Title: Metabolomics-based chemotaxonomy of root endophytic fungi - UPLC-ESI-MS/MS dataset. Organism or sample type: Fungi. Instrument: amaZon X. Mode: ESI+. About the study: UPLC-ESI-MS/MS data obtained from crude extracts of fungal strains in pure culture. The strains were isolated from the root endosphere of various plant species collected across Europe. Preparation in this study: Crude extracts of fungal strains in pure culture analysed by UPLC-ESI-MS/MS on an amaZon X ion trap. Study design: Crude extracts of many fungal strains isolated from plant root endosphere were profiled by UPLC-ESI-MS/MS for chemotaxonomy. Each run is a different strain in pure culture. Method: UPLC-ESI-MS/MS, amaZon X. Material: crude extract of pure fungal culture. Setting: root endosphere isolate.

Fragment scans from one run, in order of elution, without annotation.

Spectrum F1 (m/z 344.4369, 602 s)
102.139	9
120.089	6
171.911	3
184.218	28
185.173	5
186.232	100
187.213	14
202.228	15
221.033	3
240.266	3
241.066	5
243.971	4
244.907	41
257.128	3
283.119	5
287.024	7
287.335	4
288.010	11
300.280	11
301.305	4
307.263	3
313.140	3
315.052	5
325.180	8
325.795	4
326.097	3
329.861	3
342.396	16

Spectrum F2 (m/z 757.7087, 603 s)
215.040	9
243.242	10
271.124	13
287.065	30
315.105	11
331.162	30
359.132	14
375.233	21
391.137	14
419.159	29
419.382	11
420.102	11
435.079	18
463.199	12
479.200	27
480.212	11
507.248	100
508.250	33
523.251	45
524.131	10
551.238	20
645.255	51
685.277	36
686.329	12
695.186	15
710.203	9
737.359	12
739.220	16

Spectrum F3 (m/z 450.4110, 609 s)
350.149	6
351.225	3
366.126	4
368.177	7
369.228	2
394.144	100
395.118	25
396.161	5
422.174	59
423.167	16
424.107	5
432.163	5

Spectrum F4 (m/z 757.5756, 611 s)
331.189	31
419.281	23
463.274	29
503.111	48
507.148	24
522.218	23
551.112	31
645.173	25
657.065	35
685.300	24
695.196	54
696.284	38
703.235	48
704.213	26
711.233	35
712.283	23
723.229	28
724.186	22
725.243	35
730.154	23
737.211	100
737.453	42
738.184	53
738.518	36
739.188	59
740.411	42
741.260	31
755.273	46

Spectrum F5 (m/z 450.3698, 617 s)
350.182	4
366.105	5
368.169	6
394.163	100
395.135	28
396.166	6
405.185	2
409.167	9
410.184	3
412.121	2
422.158	66
423.118	18
424.156	3
431.275	2
432.170	4
433.228	3

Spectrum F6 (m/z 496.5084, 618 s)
255.117	7
256.040	18
259.109	7
288.114	30
289.129	16
327.209	8
337.170	8
349.146	8
399.166	7
418.121	9
433.197	9
446.016	8
449.217	7
450.129	8
463.144	12
464.188	50
465.146	13
466.213	100
467.139	19
467.395	7
468.173	20
468.858	8
469.121	8
470.138	8
478.379	13
479.223	15
479.471	9
480.296	15

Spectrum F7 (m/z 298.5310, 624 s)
100.074	23
157.147	23
185.999	22
187.022	45
213.080	26
242.132	25
247.057	29
251.147	23
251.959	25
252.150	42
255.042	37
255.998	26
256.972	33
257.928	22
263.121	24
267.179	38
273.835	37
279.195	100
280.215	68
281.090	29
282.336	25
282.836	30
295.147	34

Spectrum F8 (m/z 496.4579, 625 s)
207.208	2
231.082	4
234.235	5
256.076	20
257.055	4
258.084	3
274.052	2
288.175	29
289.162	6
380.126	4
381.121	3
392.156	2
420.169	3
421.247	3
422.233	4
423.192	2
431.192	2
433.203	6
436.239	6
448.157	4
449.198	3
464.226	65
465.211	22
466.221	100
467.211	25
468.260	4
478.212	3
479.237	3

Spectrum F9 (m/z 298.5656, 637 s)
113.107	11
163.176	9
167.209	20
185.980	91
206.084	27
235.209	75
243.146	9
252.892	8
253.149	38
257.823	3
268.310	100
270.304	92
275.742	17
279.229	83
280.241	36

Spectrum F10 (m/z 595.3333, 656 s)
199.089	14
243.116	17
259.071	14
271.046	12
331.203	46
375.240	19
469.182	100
470.218	20
509.250	90
510.221	33
522.132	14
534.080	12
535.120	20
537.251	13
549.198	11
550.151	26
550.903	11
551.211	33
561.187	14
562.188	17
564.115	20
565.174	24
575.153	39
576.270	40
577.219	38
578.061	38
578.255	22
587.580	13

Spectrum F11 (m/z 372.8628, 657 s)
120.159	9
271.073	11
273.107	7
274.089	49
274.988	35
283.171	11
287.045	16
289.068	7
297.003	8
300.721	11
301.004	100
301.997	13
303.055	8
315.043	31
318.082	47
324.176	7
326.251	7
328.297	12
328.986	10
339.071	40
340.085	16
343.110	44
344.148	11
347.808	9
348.706	13
353.188	100
354.217	29
355.162	13

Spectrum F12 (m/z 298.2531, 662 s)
143.053	13
173.084	14
193.993	12
196.115	18
209.959	13
212.174	42
233.178	15
236.107	19
245.226	14
247.272	16
250.024	18
250.990	16
252.022	23
254.065	87
256.053	16
256.960	13
261.209	16
268.022	25
272.804	21
274.817	16
274.963	14
278.122	100
279.121	49
280.257	18
